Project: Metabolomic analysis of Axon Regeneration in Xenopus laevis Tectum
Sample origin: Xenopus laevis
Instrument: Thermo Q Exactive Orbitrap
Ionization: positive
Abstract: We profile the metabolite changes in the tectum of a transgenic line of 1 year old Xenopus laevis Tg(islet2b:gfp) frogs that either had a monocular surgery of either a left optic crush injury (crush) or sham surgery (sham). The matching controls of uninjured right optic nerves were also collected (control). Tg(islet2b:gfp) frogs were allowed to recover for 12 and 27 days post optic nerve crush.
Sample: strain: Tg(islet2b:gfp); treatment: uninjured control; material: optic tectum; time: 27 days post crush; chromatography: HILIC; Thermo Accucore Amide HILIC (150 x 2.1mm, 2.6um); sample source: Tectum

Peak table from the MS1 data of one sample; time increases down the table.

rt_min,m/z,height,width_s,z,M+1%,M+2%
2.91,599.388,2.9e5,4,-,-,-
2.91,251.185,2.8e5,4,-,-,-
2.91,277.113,2.8e5,4,-,-,-
2.91,97.076,2.8e5,4,-,-,-
2.91,362.304,2.8e5,4,1,27,-
2.91,328.232,2.7e5,4,-,-,-
2.91,116.107,2.7e5,5,-,-,-
2.91,193.133,2.7e5,4,-,-,-
2.91,452.266,2.7e5,4,-,-,-
2.91,196.205,2.6e5,4,-,-,-
2.91,340.320,2.6e5,4,1,36,-
2.91,336.236,2.6e5,4,-,-,-
2.91,277.104,2.5e5,4,-,-,-
2.91,127.123,2.5e5,4,-,-,-
2.91,497.234,2.5e5,4,-,-,-
2.91,478.292,2.4e5,4,-,-,-
2.91,453.208,2.4e5,4,-,-,-
2.91,330.199,2.4e5,4,-,-,-
2.91,368.351,2.4e5,4,1,26,-
2.91,421.316,2.3e5,4,-,-,-
2.91,374.261,2.3e5,4,-,-,-
2.91,155.117,2.3e5,4,-,-,-
2.91,388.392,2.3e5,4,-,-,-
2.91,239.148,2.2e5,4,-,-,-
2.91,296.242,2.2e5,4,-,-,-
2.91,222.169,2.2e5,4,-,-,-
2.91,272.294,2.2e5,4,-,-,-
2.91,750.541,2.1e5,4,-,-,-
2.91,71.082,2.1e5,4,-,-,-
2.91,114.128,2.1e5,4,-,-,-
2.91,372.258,2.1e5,4,-,-,-
2.91,462.348,2.0e5,4,-,-,-
2.91,774.541,2.0e5,4,-,-,-
2.91,334.286,2.0e5,4,-,-,-
2.91,493.312,2.0e5,4,-,-,-
2.91,230.247,1.9e5,4,-,-,-
2.91,631.299,1.9e5,4,-,-,-
2.91,106.046,1.9e5,5,-,-,-
2.91,158.154,1.9e5,4,-,-,-
2.91,250.201,1.9e5,4,-,-,-
2.91,537.338,1.9e5,4,-,-,-
2.91,215.125,1.8e5,5,-,-,-
2.91,200.237,1.8e5,4,-,-,-
2.91,214.252,1.8e5,4,-,-,-
2.91,393.285,1.8e5,4,-,-,-
2.91,696.435,1.8e5,4,-,-,-
2.91,675.325,1.8e5,4,-,-,-
2.98,318.278,1.7e6,4,1,19,-
2.98,228.232,1.7e6,4,1,16,-
2.98,271.274,1.7e6,4,1,16,-
2.98,326.377,1.6e6,4,1,20,-
2.98,272.258,1.6e6,4,1,16,-
2.98,368.424,1.6e6,4,1,24,-
2.98,263.088,1.6e6,4,1,22,-
2.98,299.305,1.5e6,4,1,23,-
2.98,118.086,1.5e6,4,-,-,-
2.98,432.279,1.5e6,4,1,22,-
2.98,313.320,1.5e6,4,1,17,-
2.98,217.104,1.5e6,4,1,9,-
2.98,111.092,1.5e6,4,-,-,-
2.98,273.166,1.4e6,4,1,12,-
2.98,258.278,1.4e6,4,1,17,-
2.98,95.061,1.4e6,3,-,-,-
2.98,285.289,1.4e6,4,1,18,-
2.98,123.079,1.2e6,4,-,-,-
2.98,348.209,1.2e6,4,1,20,-
2.98,242.284,1.2e6,4,1,17,-
2.98,324.150,1.2e6,4,1,28,-
2.98,105.111,1.2e6,3,-,-,-
2.98,476.305,1.2e6,4,1,20,-
2.98,118.123,1.1e6,4,-,-,-
2.98,576.409,1.1e6,4,1,33,-
2.98,532.383,1.1e6,4,1,37,-
2.98,312.362,1.1e6,4,1,23,-
2.98,288.289,1.0e6,4,1,18,-
2.98,133.076,1.0e6,4,-,-,-
2.98,305.156,1.0e6,4,-,-,-
2.98,353.144,1.0e6,4,1,33,-
2.98,312.289,9.9e5,4,1,23,-
2.98,270.278,9.6e5,4,1,20,27
2.98,208.117,9.6e5,4,-,-,-
2.98,261.130,9.6e5,4,-,-,-
2.98,195.149,9.5e5,4,-,-,-
2.98,180.059,9.4e5,4,-,-,-
2.98,212.149,9.4e5,4,-,-,-
2.98,366.291,9.3e5,4,1,27,35
2.98,520.331,9.2e5,4,1,22,-
2.98,69.045,9.2e5,3,-,-,-
2.98,270.315,9.2e5,4,1,18,-
2.98,352.181,9.2e5,4,1,23,-
2.98,230.247,9.1e5,4,-,-,-
2.98,236.150,8.9e5,4,-,-,-
2.98,126.128,8.8e5,4,-,-,-
2.98,102.128,8.4e5,4,-,-,-
2.98,195.122,8.4e5,4,-,-,-
2.98,620.435,8.4e5,4,1,38,-
2.98,340.393,8.4e5,4,1,24,-
2.98,88.112,8.3e5,3,-,-,-
2.98,488.357,8.3e5,4,1,33,-
2.98,374.341,8.3e5,4,1,23,-
2.98,124.087,8.1e5,4,-,-,-
2.98,114.066,8.1e5,4,-,-,-
2.98,91.054,8.0e5,4,-,-,-
2.98,342.336,8.0e5,4,1,29,-
2.98,196.206,8.0e5,4,-,-,-
2.98,200.054,7.4e5,4,-,-,-
2.98,251.185,7.4e5,4,-,-,-
2.98,166.072,7.3e5,4,-,-,-
2.98,132.102,7.1e5,4,-,-,-
2.98,296.294,7.0e5,4,-,-,-
2.98,349.182,6.8e5,4,-,-,-
2.98,338.260,6.8e5,4,1,20,30
2.98,116.107,6.6e5,4,-,-,-
2.98,198.097,6.6e5,4,-,-,-
2.98,193.133,6.5e5,4,-,-,-
2.98,308.242,6.5e5,4,-,-,-
2.98,240.180,6.4e5,4,-,-,-
2.98,138.043,6.4e5,4,-,-,-
2.98,664.461,6.2e5,4,1,44,-
2.98,708.487,6.2e5,4,1,39,7
2.98,195.098,6.2e5,4,-,-,-
2.98,388.241,5.9e5,4,-,-,-
2.98,153.138,5.9e5,4,-,-,-
2.98,82.053,5.6e5,4,-,-,-
2.98,155.118,5.6e5,4,-,-,-
2.98,272.100,5.5e5,4,-,-,-
2.98,566.344,5.5e5,4,1,36,26
2.98,564.357,5.4e5,4,1,26,-
2.98,273.084,5.4e5,4,-,-,-
2.98,127.123,5.4e5,4,-,-,-
2.98,97.076,5.4e5,4,-,-,-
2.98,285.327,5.2e5,4,-,-,-
2.98,599.388,5.0e5,4,1,35,-
2.98,203.175,5.0e5,4,-,-,-
2.98,277.113,5.0e5,4,-,-,-
2.98,452.266,5.0e5,4,-,-,-
2.98,114.128,4.9e5,4,-,-,-
2.98,200.237,4.9e5,5,-,-,-
2.98,268.211,4.9e5,4,-,-,-
2.98,610.370,4.9e5,4,1,32,40
2.98,409.182,4.9e5,3,-,-,-
2.98,330.314,4.8e5,5,1,29,-
2.98,764.521,4.8e5,4,1,45,26
2.98,321.130,4.8e5,4,-,-,-
2.98,365.156,4.8e5,4,-,-,-
2.98,144.982,4.7e5,4,-,-,-
2.98,210.135,4.7e5,3,-,-,-
2.98,158.154,4.7e5,4,-,-,-
2.98,553.312,4.6e5,4,-,-,-
2.98,277.104,4.5e5,4,-,-,-
2.98,597.338,4.5e5,3,1,35,-
2.98,155.144,4.5e5,4,-,-,-
2.98,522.318,4.4e5,4,-,-,-
2.98,444.331,4.3e5,4,-,-,-
2.98,239.148,4.3e5,4,-,-,-
2.98,215.125,4.3e5,4,-,-,-
2.98,119.118,4.2e5,4,-,-,-
2.98,222.169,4.2e5,4,-,-,-
2.98,792.551,4.1e5,4,1,35,-
2.98,376.356,4.1e5,4,1,32,-
2.98,330.199,4.1e5,4,-,-,-
2.98,654.396,4.1e5,4,1,37,37
2.98,362.304,4.0e5,4,-,-,-
2.98,334.286,4.0e5,4,-,-,-
2.98,460.268,4.0e5,4,1,34,-
2.98,393.208,3.9e5,4,-,-,-
2.98,453.208,3.9e5,3,-,-,-
2.98,608.383,3.9e5,4,1,28,-
2.98,328.232,3.8e5,4,-,-,-
2.98,698.422,3.7e5,4,1,29,33
2.98,202.180,3.7e5,5,-,-,-
2.98,836.520,3.6e5,4,1,47,-
2.98,641.364,3.6e5,5,1,42,-
2.98,252.143,3.5e5,4,-,-,-
2.98,368.351,3.5e5,4,-,-,-
2.98,71.082,3.5e5,4,-,-,-
2.98,493.312,3.4e5,4,-,-,-
2.98,272.294,3.4e5,4,-,-,-
2.98,462.348,3.3e5,4,1,36,33
2.98,296.242,3.3e5,4,-,-,-
2.98,313.198,3.3e5,5,-,-,-
2.98,302.284,3.3e5,4,-,-,-
2.98,132.003,3.3e5,4,-,-,-
2.98,497.234,3.2e5,4,-,-,-
2.98,388.393,3.2e5,4,-,-,-
2.98,481.260,3.2e5,5,-,-,-
2.98,340.320,3.2e5,4,-,-,-
2.98,752.514,3.1e5,4,1,35,-
2.98,148.097,3.1e5,7,-,-,-
2.98,685.391,3.1e5,6,1,39,-
2.98,97.040,3.1e5,4,-,-,-
2.98,437.234,3.0e5,4,-,-,-
2.98,371.091,2.9e5,4,-,-,-
2.98,242.247,2.9e5,4,-,-,-
2.98,250.201,2.9e5,4,-,-,-
2.98,190.086,2.9e5,5,-,-,-
2.98,393.285,2.8e5,4,-,-,-
2.98,374.261,2.8e5,4,-,-,-
2.98,421.316,2.8e5,4,-,-,-
2.98,101.108,2.8e5,3,-,-,-
2.98,336.236,2.8e5,4,-,-,-
2.98,220.090,2.8e5,7,-,-,-
2.98,172.169,2.7e5,5,-,-,-
2.98,652.410,2.7e5,4,-,-,-
2.98,144.138,2.7e5,6,-,-,-
2.98,129.138,2.7e5,5,-,-,-
2.98,280.299,2.7e5,8,-,-,-
2.98,214.252,2.6e5,5,-,-,-
2.98,509.286,2.6e5,4,-,-,-
2.98,478.292,2.6e5,4,-,-,-
2.98,314.341,2.6e5,4,-,-,-
2.98,358.227,2.6e5,4,-,-,-
2.98,359.221,2.5e5,5,-,-,-
2.98,372.258,2.5e5,4,-,-,-
2.98,696.436,2.5e5,4,1,13,-
2.98,254.283,2.4e5,5,-,-,-
2.98,173.107,2.4e5,6,-,-,-
2.98,537.338,2.4e5,4,-,-,-
2.98,328.320,2.4e5,7,-,-,-
2.98,331.208,2.4e5,4,-,-,-
2.98,188.164,2.4e5,4,-,-,-
2.98,587.273,2.3e5,4,-,-,-
2.98,91.054,2.3e5,6,-,-,-
2.98,160.133,2.3e5,7,-,-,-
2.98,774.541,2.3e5,4,1,53,-
2.98,336.273,2.3e5,6,-,-,-
2.98,272.185,2.3e5,4,-,-,-
2.98,213.138,2.2e5,4,-,-,-
2.98,369.383,2.2e5,5,-,-,-
2.98,244.227,2.2e5,5,-,-,-
2.98,790.536,2.1e5,4,1,50,-
2.98,390.335,2.1e5,5,-,-,-
2.98,155.154,2.1e5,5,-,-,-
2.98,165.138,2.1e5,8,-,-,-
2.98,173.078,2.1e5,5,-,-,-
2.98,156.042,2.1e5,6,-,-,-
2.98,277.077,2.1e5,5,-,-,-
2.98,784.488,2.1e5,4,-,-,-
2.98,372.242,2.1e5,4,-,-,-
2.98,340.356,2.0e5,4,-,-,-
2.98,414.335,2.0e5,4,-,-,-
2.98,631.299,2.0e5,4,-,-,-
2.98,354.408,2.0e5,5,-,-,-
2.98,214.216,2.0e5,8,-,-,-
2.98,322.273,2.0e5,5,-,-,-
2.98,635.365,1.9e5,4,-,-,-
2.98,742.447,1.9e5,4,1,14,-
2.98,378.197,1.9e5,5,-,-,-
2.98,387.086,1.9e5,5,-,-,-
2.98,675.325,1.9e5,3,-,-,-
2.98,200.200,1.9e5,10,-,-,-
2.98,351.200,1.9e5,7,-,-,-
2.98,244.263,1.9e5,5,-,-,-
2.98,400.305,1.9e5,4,-,-,-
2.98,729.417,1.8e5,5,-,-,-
2.98,90.977,1.8e5,6,-,-,-
3.00,79.990,1.2e6,3,-,-,-
3.00,87.092,5.3e5,4,-,-,-
3.08,104.107,9.0e5,7,-,-,-
3.17,102.092,1.3e6,4,1,5,-
3.17,146.117,1.2e6,3,1,8,-
3.17,130.159,1.2e6,4,1,7,-
3.17,167.154,8.6e5,4,1,8,-
3.17,113.107,8.1e5,3,1,6,-
3.17,114.066,7.1e5,3,-,-,-
3.17,125.107,6.2e5,4,1,7,-
3.17,233.201,6.2e5,4,1,15,-
3.17,228.268,5.0e5,4,1,15,-
3.17,282.315,4.9e5,3,1,21,18
3.17,139.123,4.5e5,4,-,-,-
3.17,346.309,4.3e5,4,1,24,-
3.17,228.232,4.2e5,4,1,13,-
3.17,136.062,4.2e5,4,-,-,-
3.17,205.079,3.5e5,3,1,12,-
3.17,105.111,3.5e5,4,-,-,-
3.17,88.112,3.0e5,3,-,-,-
3.17,111.092,3.0e5,4,-,-,-
3.17,118.086,2.8e5,4,-,-,-
3.17,195.149,2.2e5,4,-,-,-
3.17,217.104,2.1e5,3,-,-,-
3.17,326.377,2.0e5,4,1,23,-
3.17,118.123,2.0e5,4,-,-,-
3.17,263.088,1.9e5,4,1,18,-
3.17,230.247,1.8e5,4,1,19,-
3.19,182.103,1.4e6,3,1,7,-
3.19,300.325,1.4e6,3,1,23,-
3.19,279.093,1.3e6,3,1,20,-
3.19,360.361,9.4e5,4,1,27,3
3.19,348.209,8.8e5,3,1,20,5
3.19,318.291,7.8e5,3,1,24,32
3.19,86.097,6.4e5,6,-,-,-
3.19,337.240,6.3e5,3,-,-,-
3.19,154.072,6.1e5,4,1,5,-
3.19,141.138,5.6e5,4,-,-,-
3.19,272.185,5.5e5,3,1,17,-
3.19,178.072,5.1e5,5,1,8,-
3.19,95.061,4.6e5,7,-,-,-
3.19,271.274,4.5e5,4,1,10,-
3.19,316.211,4.3e5,3,-,-,-
3.19,324.150,3.5e5,4,1,15,-
3.19,299.305,3.4e5,4,1,20,-
3.19,314.304,3.0e5,4,1,20,-
3.19,313.320,3.0e5,4,1,27,-
3.19,348.325,3.0e5,3,1,29,9
3.19,285.289,2.9e5,3,1,19,-
3.19,344.227,2.9e5,4,1,11,35
3.19,243.149,2.7e5,3,1,17,-
3.19,286.310,2.6e5,3,1,25,-
3.19,318.278,2.5e5,4,1,18,-
3.19,388.253,2.5e5,4,-,-,-
3.19,182.190,2.5e5,4,1,13,-
3.19,258.278,2.4e5,4,1,16,-
3.19,432.279,2.3e5,5,1,30,-
3.19,209.164,2.3e5,3,-,-,-
3.19,300.201,2.2e5,5,-,-,-
3.19,236.150,2.0e5,3,-,-,-
3.19,368.424,1.9e5,4,1,32,-
3.19,272.258,1.9e5,3,1,17,-
3.19,352.181,1.8e5,3,1,20,-
3.19,212.149,1.8e5,4,-,-,-
3.22,74.097,1.1e6,4,-,-,-
3.24,87.092,3.7e5,7,-,-,-
3.24,79.990,2.6e5,4,-,-,-
3.34,95.061,5.1e5,6,-,-,-
3.38,81.045,9.6e5,5,-,-,-
3.47,84.508,2.9e5,5,-,-,-
3.48,256.299,1.6e6,9,1,16,-
3.48,304.299,1.5e6,9,1,21,-
3.48,279.092,1.5e6,14,1,18,-
3.48,734.567,1.5e6,12,1,67,16
3.48,298.309,1.5e6,9,1,22,8
3.48,804.551,1.5e6,8,1,49,-
3.48,786.598,1.4e6,9,1,53,23
3.48,300.325,1.2e6,10,1,19,-
3.48,718.572,1.1e6,9,1,44,11
3.48,706.536,1.1e6,10,1,45,13
3.48,200.165,9.7e5,12,-,-,-
3.48,834.599,9.6e5,8,1,53,17
3.48,704.520,8.5e5,10,1,52,-
3.48,744.587,8.4e5,9,1,52,-
3.48,130.159,7.2e5,22,1,8,-
3.48,778.535,7.0e5,8,1,48,-
3.48,271.273,7.0e5,10,1,17,-
3.48,299.304,6.6e5,10,1,18,-
3.48,348.209,5.7e5,9,1,16,-
3.48,792.587,5.6e5,8,1,43,-
3.48,178.072,5.5e5,13,-,-,-
3.48,272.184,5.4e5,13,-,-,-
3.48,360.361,5.3e5,9,1,26,-
3.48,314.304,5.2e5,10,1,17,-
3.48,285.289,5.0e5,10,-,-,-
3.48,878.566,5.0e5,7,1,65,19
3.48,318.291,4.9e5,10,1,20,30
3.48,81.505,4.6e5,9,-,-,-
3.48,746.567,4.6e5,10,1,47,-
3.48,214.181,4.6e5,10,-,-,-
3.48,756.551,4.5e5,10,1,56,-
3.48,89.617,4.4e5,7,-,-,-
3.48,818.603,4.3e5,10,1,47,13
3.48,716.556,4.2e5,9,1,45,-
3.48,114.066,4.2e5,20,-,-,-
3.48,313.320,3.9e5,10,1,21,-
3.48,243.148,3.8e5,5,1,11,-
3.48,84.620,3.7e5,9,-,-,-
3.48,854.566,3.7e5,8,1,62,27
3.48,228.268,3.6e5,5,-,-,-
3.48,209.164,3.2e5,4,-,-,-
3.48,794.603,3.2e5,9,1,55,-
3.48,772.619,3.0e5,10,1,55,-
3.48,324.150,2.7e5,24,1,31,-
3.48,852.550,2.7e5,8,1,42,-
3.48,316.211,2.6e5,15,1,17,-
3.48,792.551,2.6e5,7,1,51,-
3.48,272.257,2.5e5,10,-,-,-
3.48,388.252,2.3e5,10,-,-,-
3.48,133.076,2.3e5,45,-,-,-
3.48,300.200,2.3e5,57,1,14,-
3.48,754.535,2.3e5,9,1,61,-
3.48,764.520,2.2e5,10,1,57,-
3.48,344.226,2.2e5,20,-,-,-
3.48,84.284,2.2e5,9,-,-,-
3.48,233.200,2.1e5,5,-,-,-
3.48,576.408,2.1e5,10,1,29,-
3.48,258.278,2.1e5,10,-,-,-
3.48,89.729,2.1e5,5,-,-,-
3.48,532.382,2.0e5,13,-,-,-
3.48,718.536,1.9e5,4,-,-,-
3.48,620.435,1.9e5,12,1,49,-
3.48,228.231,1.9e5,7,-,-,-
3.48,346.309,1.9e5,10,-,-,-
3.48,836.519,1.9e5,13,-,-,-
3.48,508.301,1.9e5,10,-,-,-
3.48,766.572,1.8e5,8,1,31,-
3.50,104.107,1.6e6,4,1,7,-
3.50,71.024,6.1e5,14,-,-,-
3.50,195.149,5.2e5,12,-,-,-
3.50,69.045,4.1e5,43,-,-,-
3.50,79.990,2.8e5,4,-,-,-
3.50,337.239,2.8e5,19,-,-,-
3.50,115.123,2.4e5,16,-,-,-
